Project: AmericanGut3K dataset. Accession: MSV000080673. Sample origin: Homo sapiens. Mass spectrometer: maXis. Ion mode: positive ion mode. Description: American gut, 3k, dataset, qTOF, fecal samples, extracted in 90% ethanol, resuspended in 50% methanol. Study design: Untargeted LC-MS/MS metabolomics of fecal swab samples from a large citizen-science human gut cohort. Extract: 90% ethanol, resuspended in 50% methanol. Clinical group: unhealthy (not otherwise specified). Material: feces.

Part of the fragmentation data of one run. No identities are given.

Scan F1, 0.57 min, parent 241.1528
**Tall** 241.1563
**Medium** 111.1192 112.0401 117.9885 124.9737 141.1018 162.0525 162.1254 168.9759 171.0002 179.0821 179.1171 205.1334 223.1442 224.1051 224.9948 239.1369
**Short** 106.0676 173.0741 177.1253 198.9218

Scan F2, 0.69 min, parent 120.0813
**Tall** 120.0803
**Medium** 92.0507

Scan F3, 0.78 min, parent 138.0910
**Tall** 138.0930
**Medium** 114.9699 115.0314 118.9995

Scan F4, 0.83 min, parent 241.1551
**Tall** 241.1546
**Medium** 168.1095 206.0892 208.0619
**Short** 87.0424 90.0655 153.0539 166.0891 167.1195 183.1748

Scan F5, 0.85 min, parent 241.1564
**Tall** 241.1572
**Medium** 141.1053 153.0539 158.0730 169.9317 182.0843 225.1152
**Short** 172.9348 205.1269 216.9056 224.0918

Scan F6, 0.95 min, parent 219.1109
**Tall** 217.1047 219.1119
**Medium** 124.0729 158.0698 171.9580 176.1008 185.0838 192.9798 193.0625 194.9392 200.0896 202.1185 210.9007 216.9594

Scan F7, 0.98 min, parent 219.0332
**Tall** 217.1047
**Medium** 106.0779 116.0360 150.9474 154.0276 177.0172 185.0217 213.9570 217.0540

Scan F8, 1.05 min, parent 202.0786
**Tall** 97.1037 115.0566 147.0507 169.0056 169.0309 173.0739 177.9603 178.9307 182.9687 183.1047 199.0142 202.0806

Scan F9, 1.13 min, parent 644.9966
**Tall** 336.0387 341.2374 341.9251 366.8768 460.8426 476.7976 516.8660 528.8320 542.4860 568.8462 573.0166 575.9195 576.4497 587.8985 625.2848 633.2561 633.8666

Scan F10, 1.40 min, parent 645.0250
**Tall** 159.1201 195.0685 220.9473 312.8381 546.3097 633.2004 645.0190
**Medium** 327.1207 334.9000 366.0151 426.8607 456.9314 473.5410 500.7913 518.9734 529.1847 568.7105 599.1684 605.2000

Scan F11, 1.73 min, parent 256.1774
**Tall** 89.0616 239.1476 240.1560
**Medium** 133.0894 136.9347 158.8844 165.0222 177.1153 219.1996 231.9439 232.9254

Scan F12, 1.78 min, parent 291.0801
**Tall** 289.0937 291.0762
**Medium** 115.0064 151.0282 159.0317 166.0677 173.0275 174.0265 207.0460 221.0706 231.0300 247.0808 250.9781 265.1076 275.7135 289.0540
**Short** 215.0035 272.8893

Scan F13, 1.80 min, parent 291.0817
**Tall** 289.0914 291.0828
**Medium** 133.0177 148.0743 151.0293 155.0508 177.0063 177.0432 187.0147 188.9182 195.0558 221.0702 225.0666 227.2191 231.0845 232.0852 233.0722 247.0840 249.0394 262.9327 266.8819 289.0555

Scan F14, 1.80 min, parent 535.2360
**Tall** 297.0915
**Medium** 261.1329 262.1297 298.0958
**Short** 210.8979 255.0784 279.0474 296.8342 297.0137 297.0457 297.2694 305.0787 321.2231 334.0672 364.3447 369.1720 388.0962 409.9915 444.7325 489.4953 491.0384 512.2388

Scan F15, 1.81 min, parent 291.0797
**Tall** 289.0886 291.0771
**Medium** 102.0549 112.0049 133.9688 139.0517 151.0293 159.0339 177.0406 178.0514 181.0406 196.0565 206.0909 207.0530 221.0721 223.0708 229.8251 232.0876 239.0775 245.9720 249.9404 277.0522

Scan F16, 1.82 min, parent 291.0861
**Tall** 289.0910 291.0850
**Medium** 133.0187 151.0261 159.0358 163.0287 177.0424 184.9508 187.0245 195.0551 207.0527 231.0918 239.0786 243.1519 244.1515 250.9494 259.0849 264.9565 285.1198
**Short** 189.0401 218.8655 233.0667

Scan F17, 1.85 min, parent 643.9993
**Tall** 171.0299 232.0572 288.9172 321.0527 347.0975 353.1645 367.1349 411.0730 440.0282 447.8850 462.5502 467.0948 474.8286 505.2664 529.0181 550.7844 567.0824 583.3744 606.9549 640.9269 641.0052 642.1022

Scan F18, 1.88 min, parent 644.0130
**Tall** 644.0104
**Medium** 143.0477 216.9503 217.9714 339.0615 349.0799 366.0453 382.8650 397.9285 405.9205 416.9272 426.9754 486.8459 490.9395 497.2277 534.7084 543.0996 572.1153 580.7455 581.1404 590.9385 622.0275

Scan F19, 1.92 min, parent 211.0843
**Tall** 211.0834
**Medium** 84.9665 88.9507 99.0579 110.0756 126.0666 131.0018 133.0894 134.0167 154.0664 155.0673 162.0088 175.0984 177.0299 193.0107 195.1238 196.0578 201.0438 205.0373
**Short** 139.0355 184.1194 188.1525

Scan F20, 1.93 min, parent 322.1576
**Tall** 303.1420 322.1566
**Medium** 173.0438 277.0929 295.0901 302.1551 304.1143 304.1469
**Short** 147.0116 151.1262 177.1033 183.7855 197.1512 218.9938 285.1577 295.1252 300.9145 305.1481 306.1479 312.8785 318.0226 320.1398

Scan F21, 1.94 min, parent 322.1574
**Tall** 303.1429
**Medium** 304.1468 305.1491 322.1568
**Short** 115.0567 185.0558 186.0300 230.0316 278.1472 285.1672 298.2670 299.3246 303.0907 303.2467 320.1368

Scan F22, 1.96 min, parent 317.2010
**Tall** 87.0448 175.0985 263.1484
**Medium** 88.0471 131.0734 219.1178 281.1642 283.0889
**Short** 89.0516 103.0376 132.0752 157.0895 201.1021 215.0610 246.1379 251.1395 255.0119 263.0768 281.1050 282.1614 315.1591 315.1932

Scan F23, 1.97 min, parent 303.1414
**Tall** 303.1414
**Medium** 81.0719 117.0559 155.0115 196.0323 199.1667 212.9499 226.0055 266.9412 273.1017 285.1129 286.1359 296.0412

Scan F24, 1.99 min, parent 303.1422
**Tall** 303.1397
**Medium** 105.0667 211.0078 215.0358 236.0214 246.8144 255.0396 255.2124 279.9955 285.1188 297.0353 301.0554 301.1152 301.2133

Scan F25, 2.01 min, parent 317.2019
**Tall** 87.0452 175.0977 263.1492
**Medium** 89.0636 131.0401 131.0724 147.1222 158.0926 160.0932 176.1028 219.1194 245.1470 264.1581 281.1596 298.1978 299.1696 300.1589
**Short** 115.0742 139.0725 215.1366 264.1228 281.1347

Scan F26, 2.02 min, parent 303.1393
**Tall** 81.0727 152.0558 182.0679 182.1206 182.8055 231.0081 232.9159 237.0106 239.1232 245.0303 245.1541 256.0212 273.0539 273.0921

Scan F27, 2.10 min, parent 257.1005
**Tall** 257.0977
**Medium** 158.9246 177.1086 189.0257 216.9423 227.9110 248.9667 251.0048 255.1479
**Short** 89.0587 204.1144 217.0051 239.1501 241.1246

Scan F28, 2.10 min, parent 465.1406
**Tall** 465.1353
**Medium** 151.0346 165.1186 241.1608 248.1412 252.9315 265.9674 274.1141 283.1781 291.0689 305.1579 313.1174 325.1081 327.1392 340.9128 351.1300 369.0546 373.0726 377.8202 392.8388 433.9755 463.0673

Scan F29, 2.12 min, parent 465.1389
**Tall** 465.1385
**Short** 97.1039 131.0074 136.9765 239.0807 241.1100 243.1173 247.0544 277.0965 315.0826 370.1843 382.9815 385.1422 391.0693 391.1555 403.1440 445.0086 447.1280 450.0431 451.2324 463.1194 463.1743

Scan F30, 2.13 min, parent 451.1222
**Tall** 451.1211
**Medium** 142.9372 158.9061 173.0951 260.1559 277.0897 289.0352 306.8925 313.1595 331.1709 333.1780 362.0501 408.9210 420.1201 433.1123 449.1387
**Short** 299.8456 361.1013
